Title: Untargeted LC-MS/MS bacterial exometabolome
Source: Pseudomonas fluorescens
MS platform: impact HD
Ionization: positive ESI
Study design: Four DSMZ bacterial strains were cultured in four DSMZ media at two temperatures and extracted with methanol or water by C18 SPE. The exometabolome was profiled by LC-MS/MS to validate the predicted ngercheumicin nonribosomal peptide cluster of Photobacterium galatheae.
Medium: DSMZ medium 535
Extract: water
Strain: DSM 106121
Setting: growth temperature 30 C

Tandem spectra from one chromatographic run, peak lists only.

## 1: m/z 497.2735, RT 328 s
104.9484	10
162.0191	5
186.9692	7
309.1006	7
365.1609	4
441.2084	25
442.2104	5
497.2735	100

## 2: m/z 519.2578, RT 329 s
104.9494	3
107.9236	1
118.9700	1
148.8899	1
186.9674	2
251.0196	2
363.1648	2
517.3674	11
517.4708	1
519.2587	100

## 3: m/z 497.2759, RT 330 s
134.9637	4
161.0608	5
186.9681	8
337.0878	4
385.1370	4
421.2401	5
441.2096	37
442.2034	6
497.2753	100

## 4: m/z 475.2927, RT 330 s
104.9485	7
128.9175	4
186.9640	7
251.0274	62
252.0310	18
307.0940	100
308.0974	8
363.1594	81
364.1656	18
473.3414	10

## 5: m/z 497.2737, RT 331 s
104.9494	10
162.0146	5
163.0120	2
166.9761	3
176.0361	3
186.9642	7
441.2084	36
442.2159	8
495.2614	3
497.2762	100

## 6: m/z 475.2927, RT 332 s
104.9483	4
186.9668	4
251.0252	88
252.0296	8
307.0940	100
308.0955	14
363.1596	84
364.1652	20
419.2261	8
473.3370	7

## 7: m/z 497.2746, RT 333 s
104.9493	1
186.9659	3
309.1070	4
364.1716	2
365.1659	4
385.1389	3
441.2093	23
442.2122	8
443.2148	1
497.2747	100

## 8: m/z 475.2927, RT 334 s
147.0805	3
251.0261	92
252.0302	13
307.0937	100
308.0985	17
363.1606	100
364.1639	21
365.1651	4
419.2255	5
420.2288	3

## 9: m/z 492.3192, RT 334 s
251.0250	30
252.0284	6
307.0936	59
308.0959	11
363.1603	100
364.1642	26
365.1642	3
419.2262	19
420.2303	9
475.2929	4

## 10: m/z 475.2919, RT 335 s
186.9675	2
251.0255	91
252.0280	10
307.0928	100
308.0955	21
325.1051	3
363.1606	84
364.1652	14
365.1695	3
419.2289	7

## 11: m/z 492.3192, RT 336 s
104.9488	4
251.0261	29
307.0936	52
308.0954	8
363.1604	100
364.1617	22
419.2288	19
420.2288	6
441.2152	5
475.2865	4

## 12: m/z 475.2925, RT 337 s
104.9476	7
228.9576	5
251.0257	76
252.0287	12
307.0941	92
308.0983	12
363.1607	100
364.1619	22
419.2216	8
475.2978	5

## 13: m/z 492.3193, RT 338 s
104.9496	11
128.9161	10
186.9664	16
251.0246	47
307.0927	69
308.0974	16
363.1607	100
364.1621	31
419.2253	19
475.2912	9

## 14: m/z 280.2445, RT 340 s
95.0404	100
105.0275	44
109.0593	27
133.0632	32
233.1223	27
234.1155	29
278.1696	32

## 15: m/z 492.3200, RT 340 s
104.9485	14
128.9137	8
186.9676	8
251.0251	32
252.0269	10
307.0906	73
308.0947	10
363.1599	100
364.1629	19
419.2237	22

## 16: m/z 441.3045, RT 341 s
118.0235	5
130.0268	5
132.0427	7
144.0432	4
146.0253	23
159.0585	36
160.0645	6
188.0420	100
189.0451	20
205.0714	7

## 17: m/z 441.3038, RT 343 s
132.0425	7
133.0499	6
142.0320	5
146.0246	16
159.0592	32
160.0615	7
170.0276	7
188.0417	100
189.0460	16
205.0703	7

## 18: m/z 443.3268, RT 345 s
136.0384	7
146.0277	8
159.0597	13
165.0203	7
169.1041	8
188.0422	94
189.0455	8
205.0727	15
206.0720	6
443.3289	100

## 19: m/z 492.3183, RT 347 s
104.9501	29
162.0157	12
176.0377	10
186.9661	24
251.0243	33
307.0937	62
308.0962	11
363.1612	100
364.1623	22
419.2271	29

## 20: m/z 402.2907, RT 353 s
67.0025	4
103.0088	7
104.9525	4
120.0407	100
121.0443	11
128.9172	3
131.0134	5
135.0780	5
166.0546	34

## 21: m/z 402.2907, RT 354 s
90.9306	5
103.0123	5
104.9473	5
107.0059	5
120.0410	100
121.0427	10
131.0110	9
165.0255	5
166.0554	29
400.3014	5

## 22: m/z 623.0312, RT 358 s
331.9386	10
393.9601	19
415.9650	10
455.9803	11
475.9884	18
477.9844	26
540.0024	87
541.0054	12
558.0139	23
623.0314	100

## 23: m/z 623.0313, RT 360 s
228.9594	11
331.9400	10
393.9602	10
415.9651	10
455.9802	10
475.9881	13
477.9835	32
540.0029	69
558.0138	31
623.0315	100

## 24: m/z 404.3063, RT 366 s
82.8943	2
103.0107	3
104.9502	8
120.0409	100
121.0437	13
131.0122	2
166.0545	44
167.0569	4
184.8571	3
186.9620	2

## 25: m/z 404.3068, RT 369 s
90.9321	6
103.0097	6
104.9501	25
109.0611	9
120.0405	100
121.0473	6
166.0564	57
167.0593	7
175.0017	6
184.8600	6

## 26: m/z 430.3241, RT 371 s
103.0112	4
104.9490	14
109.0580	3
120.0406	100
121.0437	10
131.0131	5
149.0255	4
166.0540	42
167.0576	6
186.9674	7

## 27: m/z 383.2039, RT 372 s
104.9498	8
181.0538	3
182.8669	5
184.8586	14
299.1061	4
301.1947	100
302.1974	19

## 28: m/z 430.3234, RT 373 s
104.9492	64
120.0404	100
121.0438	12
149.0254	7
166.0552	55
184.8578	25
185.8587	6
186.9661	50
367.2023	5
427.3033	5

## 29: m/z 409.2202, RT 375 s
104.9488	14
162.0156	6
162.9180	5
175.0058	7
184.8605	41
186.9652	10
244.9241	6
327.2137	100
328.2171	28
407.1838	6

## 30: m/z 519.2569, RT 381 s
104.9509	4
128.9154	3
184.8607	14
186.9649	6
482.2407	2
517.3510	3
517.4702	5
519.2579	100

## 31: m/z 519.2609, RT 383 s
123.0040	3
128.9148	4
184.8589	10
186.9660	3
317.2052	2
444.3747	3
517.3738	2
517.4203	3
517.4778	2
519.2576	100

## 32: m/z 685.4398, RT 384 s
184.8601	13
185.8602	4
228.9606	3
346.7746	5
519.2598	29
520.2670	5
549.4865	10
685.4387	100

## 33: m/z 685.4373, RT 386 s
104.9505	3
184.8601	6
186.9673	3
228.9610	4
266.8738	3
284.7994	6
346.7776	5
519.2571	15
549.4850	11
685.4384	100

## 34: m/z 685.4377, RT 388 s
184.8608	9
185.8618	4
228.9594	3
266.8704	2
347.7708	3
519.2593	20
520.2610	5
549.5020	4
683.3610	3
685.4389	100

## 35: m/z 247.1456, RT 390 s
82.8976	7
104.9489	7
107.0175	5
107.9238	5
124.0484	100
125.0507	6
148.0524	17
165.0825	12
184.8607	12

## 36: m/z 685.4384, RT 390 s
184.8600	5
266.8693	3
284.7979	3
344.7840	3
346.7795	3
519.2576	19
520.2516	3
548.4672	4
549.4826	5
685.4386	100

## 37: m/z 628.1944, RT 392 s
223.0400	65
225.0172	19
284.9911	31
299.0440	57
300.0425	13
355.0569	100
356.0564	37
357.0565	18
359.0179	23
371.0910	23

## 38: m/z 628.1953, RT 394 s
223.0393	71
224.0394	17
225.0197	26
284.9912	42
299.0435	51
355.0567	100
356.0595	30
357.0560	21
359.0158	33
371.0884	21

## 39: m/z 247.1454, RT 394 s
80.8988	5
83.0134	8
107.0195	5
107.9284	5
124.0475	100
125.0496	9
148.0518	33
165.0806	16
184.8584	13

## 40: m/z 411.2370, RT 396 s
104.9500	17
123.0029	7
184.8596	17
186.9993	5
329.2270	100
330.2328	28
351.1591	10
397.2598	5
409.1752	7
409.2391	6

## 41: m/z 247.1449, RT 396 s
80.8994	13
83.0131	6
104.9472	6
124.0473	100
148.0521	46
165.0818	11
184.8591	19
189.0853	5

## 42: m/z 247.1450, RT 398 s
80.8987	10
82.8964	6
104.9472	6
124.0478	100
148.0513	18
149.0564	5
184.8613	12
186.8615	8

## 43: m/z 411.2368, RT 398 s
104.9502	17
184.8595	28
188.9875	5
237.0871	9
244.9336	5
266.8737	6
329.2285	100
330.2307	17
409.1703	5
409.2103	8

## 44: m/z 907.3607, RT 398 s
119.0446	6
124.0502	4
247.1454	5
309.1497	4
357.1231	4
443.2185	5
446.7151	4
886.3937	4
907.3569	100

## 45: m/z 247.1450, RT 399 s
83.0112	6
104.9482	13
107.9228	6
124.0474	100
125.0506	10
148.0529	28
162.0176	6
165.0815	13
166.9799	6
184.8613	12

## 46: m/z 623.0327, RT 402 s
184.8603	20
331.9383	11
413.9666	18
415.9643	21
455.9797	22
475.9893	19
477.9822	36
540.0036	100
558.0114	44
623.0345	97

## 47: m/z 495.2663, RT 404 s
128.9135	15
184.8595	83
185.8604	23
221.0927	16
251.0286	18
266.8756	16
307.0954	17
329.2225	25
413.2561	100
414.2612	36

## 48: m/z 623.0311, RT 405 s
184.8586	17
351.9478	13
393.9629	16
413.9704	17
455.9843	12
475.9903	24
477.9800	28
540.0039	93
558.0089	31
623.0310	100

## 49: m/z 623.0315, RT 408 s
184.8588	33
331.9417	12
393.9590	24
415.9720	15
455.9806	20
475.9879	31
477.9840	45
540.0016	88
558.0198	24
623.0309	100

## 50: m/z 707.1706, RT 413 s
223.0354	11
299.0445	11
301.0399	9
356.0594	10
357.0544	19
551.3281	11
563.4997	12
564.5014	10
607.3939	12
707.1716	100

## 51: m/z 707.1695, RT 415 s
163.9762	11
184.8602	23
300.0439	13
357.0547	22
551.3242	15
563.5015	29
607.3893	23
704.4250	15
705.4459	16
707.1713	100

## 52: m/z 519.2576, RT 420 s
175.0017	2
176.0390	2
184.8589	8
185.8631	2
186.9662	2
337.1006	2
516.4562	2
517.3718	4
517.4824	3
519.2574	100

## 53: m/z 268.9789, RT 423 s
104.9487	100
107.9241	5
144.9083	7
184.8589	19
186.9674	14
241.1056	6
267.1149	8

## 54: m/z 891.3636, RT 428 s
176.9783	1
184.8600	1
196.8514	1
242.8312	1
381.1725	1
415.1332	5
469.2208	1
549.5022	1
587.5461	2
891.3629	100

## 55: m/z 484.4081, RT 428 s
104.9480	8
162.0147	9
181.0528	10
184.8610	29
185.8587	8
200.8377	16
237.0873	9
284.7974	14
481.2466	9
484.4053	100

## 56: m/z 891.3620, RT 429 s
184.8601	1
415.1338	2
416.1331	1
446.7071	2
499.1931	1
712.4943	1
749.5032	1
752.3091	1
889.5562	1
891.3618	100

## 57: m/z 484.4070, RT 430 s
104.9494	16
123.0015	9
162.8730	14
175.0016	8
181.0569	10
183.0359	8
184.8594	21
284.7960	14
481.2521	13
484.4068	100

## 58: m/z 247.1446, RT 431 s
80.8974	11
82.8956	4
104.9489	7
107.0186	6
124.0476	100
148.0523	20
165.0773	5
166.9773	4
184.8573	9
185.8578	10

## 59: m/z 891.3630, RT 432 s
244.9287	6
266.8740	4
309.1108	4
587.5449	7
750.5022	4
887.5308	4
889.6691	5
891.3623	100

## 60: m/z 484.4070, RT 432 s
104.9487	9
162.0231	6
162.8744	9
184.8598	28
186.9665	11
197.0497	8
284.7958	12
295.1338	8
343.2126	7
484.4098	100

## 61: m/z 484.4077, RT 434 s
80.8990	7
104.9488	8
162.0175	11
176.0295	7
184.8599	29
237.0886	9
262.8402	8
284.7993	7
481.2639	7
484.4055	100

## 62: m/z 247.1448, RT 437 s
80.8985	9
104.9502	9
107.0186	8
107.9240	5
124.0475	100
125.0523	9
148.0504	19
149.0552	11
165.0848	7
184.8600	12

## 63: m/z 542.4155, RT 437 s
132.9498	6
163.0423	6
184.8590	31
256.2530	6
263.1443	6
311.2767	7
320.2428	7
539.4293	7
540.5346	5
542.4135	100

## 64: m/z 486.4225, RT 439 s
104.9485	10
132.9491	4
181.0531	4
184.8605	18
293.1564	5
323.1471	4
371.1670	4
483.2435	5
484.4095	15
486.4222	100

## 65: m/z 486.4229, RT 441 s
104.9478	6
123.0033	4
162.8737	5
175.0030	3
176.0330	5
181.0506	3
184.8604	11
284.7976	4
484.4074	16
486.4229	100

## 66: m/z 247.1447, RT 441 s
80.8983	8
104.9481	8
107.0174	14
107.9246	7
124.0474	100
125.0490	5
148.0511	27
166.9771	8
184.8609	18
185.8598	5

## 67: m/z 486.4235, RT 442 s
104.9500	3
123.0014	2
162.0173	3
162.8746	2
179.0750	2
184.8598	7
337.0934	2
484.4150	11
484.4644	2
486.4232	100

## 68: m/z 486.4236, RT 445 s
104.9465	5
162.8764	4
175.0021	5
176.0331	8
184.8599	15
186.9659	3
284.7936	3
337.0914	4
484.4064	13
486.4221	100

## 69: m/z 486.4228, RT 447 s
162.0174	2
162.8727	2
175.0034	2
182.8664	2
184.8607	9
186.9641	3
195.0694	2
266.8760	2
323.1480	3
486.4238	100

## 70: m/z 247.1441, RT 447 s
83.0109	5
104.9471	8
107.0170	7
124.0476	100
148.0517	33
162.9644	9
165.0814	7
184.8595	14
185.8640	4
189.0847	5

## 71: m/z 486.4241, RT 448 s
104.9486	2
123.0008	1
137.0194	1
175.0029	2
184.8602	8
209.0559	1
279.1348	1
323.1474	2
337.0919	1
486.4235	100

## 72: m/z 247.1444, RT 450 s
80.8994	7
82.8956	5
104.9497	9
107.0191	10
124.0476	100
125.0511	4
148.0517	20
165.0805	5
166.9737	8
184.8603	8

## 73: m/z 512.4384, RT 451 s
104.9490	14
123.0008	8
162.0174	7
183.0340	6
184.8590	20
186.9697	19
197.0525	6
256.2416	13
510.4271	10
512.4402	100

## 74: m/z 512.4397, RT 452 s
104.9489	4
132.9513	5
184.8581	5
186.9674	10
251.1016	3
256.2442	5
266.8706	3
267.1011	4
510.4226	8
512.4374	100

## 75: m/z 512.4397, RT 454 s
104.9478	6
184.8562	5
186.9640	5
195.0754	3
200.8344	2
226.1925	3
237.0853	3
255.0980	2
268.9786	3
512.4394	100

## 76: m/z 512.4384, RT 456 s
132.9491	3
181.0549	3
184.8582	9
185.8561	4
186.9664	5
256.2438	4
267.1004	2
283.2429	6
309.1585	2
512.4388	100

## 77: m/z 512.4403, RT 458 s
104.9481	5
118.9318	4
123.0035	5
176.0373	4
184.8580	11
186.9644	12
242.8231	4
256.2404	3
283.2407	7
512.4407	100

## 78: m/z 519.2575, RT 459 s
104.9496	4
123.0745	2
153.0638	1
175.0034	2
179.0395	1
184.8582	2
517.2750	2
517.3755	2
517.4676	2
519.2574	100

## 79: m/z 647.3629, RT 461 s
104.9520	4
123.0022	2
184.8609	2
337.0910	5
585.5176	2
587.5513	5
644.5693	2
644.6181	3
645.5017	2
647.3652	100

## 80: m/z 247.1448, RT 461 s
80.8990	18
104.9484	7
124.0478	100
125.0469	5
148.0518	22
165.0827	10
166.9754	10

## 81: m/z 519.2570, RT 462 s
104.9486	3
123.0025	2
132.9489	2
146.9688	2
169.0508	1
184.8587	4
237.0889	2
517.3682	4
517.4698	2
519.2570	100

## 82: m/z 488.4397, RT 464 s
104.9484	22
132.9506	7
175.0043	8
176.0371	8
181.0536	9
184.8599	24
186.9716	8
323.1389	14
486.4255	14
488.4399	100

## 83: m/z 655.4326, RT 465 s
184.8589	5
255.1132	6
445.2608	22
446.2666	8
460.2878	86
461.2933	31
462.2954	8
488.4429	6
519.2651	7
655.4340	100

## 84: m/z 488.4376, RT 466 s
104.9489	11
162.0178	6
172.9920	5
175.0003	5
184.8569	17
323.1446	8
349.1449	5
485.3049	5
485.3819	4
488.4378	100

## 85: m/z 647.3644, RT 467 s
184.8598	2
186.9635	1
337.0919	3
585.4771	1
587.4772	2
587.5427	3
608.4173	7
609.4286	2
645.5432	3
647.3644	100

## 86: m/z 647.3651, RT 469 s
184.8571	2
267.1049	2
585.5281	2
587.5524	4
608.4199	17
609.4225	6
645.4777	2
645.5293	4
645.5593	4
647.3636	100

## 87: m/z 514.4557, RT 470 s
104.9487	13
132.9512	9
176.0362	22
184.8641	14
186.9677	21
268.9778	15
283.2409	18
433.1944	8
511.2958	9
514.4541	100

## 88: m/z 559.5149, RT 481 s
104.9496	4
184.8620	5
223.0670	3
486.4240	4
519.2617	11
557.3416	3
557.3898	5
557.4266	4
557.4889	7
559.5172	100

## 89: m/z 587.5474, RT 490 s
104.9503	3
123.0016	2
132.9481	2
162.0164	2
343.2050	2
519.2550	5
565.9193	3
585.3454	2
585.4481	17
587.5457	100

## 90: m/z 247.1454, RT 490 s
80.8977	4
82.8949	4
104.9491	5
107.0198	9
124.0475	100
148.0529	15
162.9993	4
166.9794	17
184.8602	9
189.0877	5

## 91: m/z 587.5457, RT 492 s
104.9482	3
123.0019	3
175.0014	2
295.1422	3
323.1509	2
519.2471	4
520.2582	3
585.4443	12
585.5193	4
587.5452	100

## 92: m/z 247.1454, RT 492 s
107.0144	6
124.0466	100
125.0512	6
148.0505	34
165.0794	8
166.9790	18
184.8580	11

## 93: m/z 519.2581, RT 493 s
104.9492	2
176.0325	2
186.9674	3
255.0975	2
279.1059	2
437.1898	2
516.4711	3
517.3800	3
517.4724	4
519.2564	100

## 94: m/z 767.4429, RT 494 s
102.0835	12
104.9489	2
685.4375	100
686.4391	47
687.4452	13

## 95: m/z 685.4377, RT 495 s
685.4375	100

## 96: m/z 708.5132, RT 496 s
439.1967	18
495.2597	85
496.2639	20
551.3237	100
552.3265	35
607.3903	98
608.3959	52
663.4568	78
664.4577	35
665.4614	14

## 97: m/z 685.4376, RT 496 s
685.4374	100

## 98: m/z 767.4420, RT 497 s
102.0832	6
685.4367	100
686.4408	47
687.4445	11

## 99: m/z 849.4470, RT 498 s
104.9484	4
186.9666	5
685.4373	100
686.4429	44
687.4431	13

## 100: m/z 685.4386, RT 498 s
685.4384	100

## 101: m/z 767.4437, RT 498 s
102.0840	6
685.4388	100
686.4417	51
687.4447	11

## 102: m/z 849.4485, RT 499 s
104.9489	5
186.9664	6
685.4374	100
686.4417	43
687.4445	12

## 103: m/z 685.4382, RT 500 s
685.4382	100

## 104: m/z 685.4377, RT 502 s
685.4376	100

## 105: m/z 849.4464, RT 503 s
104.9478	3
186.9657	5
685.4371	100
686.4410	49
687.4426	11
688.4464	2

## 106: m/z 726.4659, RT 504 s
685.4382	100
686.4418	50
687.4456	11

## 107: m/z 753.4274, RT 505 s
88.0649	11
90.0451	2
495.2638	3
551.3287	2
685.4374	100
686.4423	45
687.4463	15

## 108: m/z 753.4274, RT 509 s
88.0646	13
90.0450	3
551.3284	3
589.4781	2
607.3943	6
615.4873	3
664.4608	3
685.4366	100
686.4422	49
687.4464	7

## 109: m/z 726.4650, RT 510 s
685.4377	100
686.4412	48
687.4442	10

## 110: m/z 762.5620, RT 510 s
100.0676	19
102.0835	17
495.2674	2
607.3925	4
663.4562	3
685.4371	100
686.4435	12

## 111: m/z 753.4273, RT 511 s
88.0645	18
104.9495	3
495.2622	3
551.3290	3
607.3849	4
615.5004	3
663.4626	3
685.4374	100
686.4402	53
687.4479	13

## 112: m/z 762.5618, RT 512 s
100.0671	21
102.0835	21
104.9498	2
551.3242	3
607.3910	6
608.3909	3
663.4504	7
685.4376	100
686.4413	13

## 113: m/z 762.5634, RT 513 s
100.0676	23
102.0834	16
104.0655	2
551.3232	3
607.3934	7
608.3884	2
663.4514	4
664.4560	3
685.4384	100
686.4432	15

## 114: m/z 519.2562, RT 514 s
104.9488	4
123.0015	2
123.0773	4
146.9647	3
160.9862	2
176.0325	2
349.1866	2
437.1806	4
517.3172	3
519.2562	100

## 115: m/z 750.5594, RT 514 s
86.0488	7
88.0653	28
123.0026	5
495.2635	5
607.3941	5
663.4573	8
685.4367	100
686.4430	21
687.4351	6
747.5522	5

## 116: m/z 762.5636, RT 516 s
100.0677	29
101.0718	4
102.0840	23
495.2644	6
551.3266	5
607.3920	7
663.4583	5
664.4566	6
685.4423	100
686.4445	14

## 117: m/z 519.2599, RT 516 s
104.9484	2
132.9503	3
175.0035	4
181.0571	3
209.9175	2
237.0883	2
307.1358	2
444.3796	2
517.3615	4
519.2589	100

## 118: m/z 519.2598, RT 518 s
122.9999	3
132.9477	3
176.0360	4
437.1923	2
444.3853	2
463.2299	2
517.2694	3
517.3723	4
517.4614	3
519.2587	100
